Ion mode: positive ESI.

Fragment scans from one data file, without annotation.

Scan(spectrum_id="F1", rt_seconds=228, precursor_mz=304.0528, mz=[62.0191,64.0149,179.9538,223.9434,225.9392,241.9543,243.9521,304.0530], intensity=[4526,3206,848,3374,3845,862,777,10000])

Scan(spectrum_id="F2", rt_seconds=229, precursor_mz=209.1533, mz=[191.1427,209.1533], intensity=[6484,10000])

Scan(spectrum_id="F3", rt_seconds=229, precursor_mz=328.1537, mz=[177.0541,328.1537], intensity=[1431,10000])

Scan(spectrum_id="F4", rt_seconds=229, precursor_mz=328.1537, mz=[79.0215,92.0279,105.0332,229.0015,269.1410,284.1637,287.0533,289.0050,328.1536], intensity=[3926,832,2146,1292,815,7363,908,1249,10000])

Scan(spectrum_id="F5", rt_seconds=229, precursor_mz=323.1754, mz=[323.1757], intensity=[10000])

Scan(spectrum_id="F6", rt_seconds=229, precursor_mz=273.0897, mz=[254.5959,270.0954,273.0903], intensity=[2472,3569,10000])

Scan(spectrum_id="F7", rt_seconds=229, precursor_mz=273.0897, mz=[98.9754,107.0492,151.9586,158.9965,166.9954,177.0075,185.0060,194.9898,195.9488,213.0004,213.9586,221.0934,234.0825,243.0880], intensity=[1421,1918,1587,1368,3982,2094,5464,8491,2839,5508,1963,4646,4231,10000])

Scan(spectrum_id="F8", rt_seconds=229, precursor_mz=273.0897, mz=[61.0112,79.0215,92.0255,98.9754,151.9587,158.9960,166.9953,185.0061,194.9899,195.9490,213.0001,213.9590,221.0928,234.0817,243.0870], intensity=[1547,1578,1799,1576,1906,1620,1820,4067,10000,3057,6304,2134,2729,3992,7134])

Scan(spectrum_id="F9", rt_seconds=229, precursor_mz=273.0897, mz=[79.0215,166.9954,185.0056,194.9899,213.0004,221.0937,234.0829,243.0882], intensity=[1542,1992,3123,10000,6611,2428,3621,7368])

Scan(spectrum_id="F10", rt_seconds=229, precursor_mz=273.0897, mz=[92.0282,151.9590,166.9956,185.0059,194.9901,213.0006,234.0829,243.0886], intensity=[2474,1599,2822,3384,10000,5625,2247,3228])

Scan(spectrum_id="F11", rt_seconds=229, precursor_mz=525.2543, mz=[486.2475,525.2543], intensity=[1842,10000])

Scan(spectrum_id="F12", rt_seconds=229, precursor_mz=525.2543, mz=[92.0296,291.0380,351.0585,411.0819], intensity=[2810,10000,2893,4312])
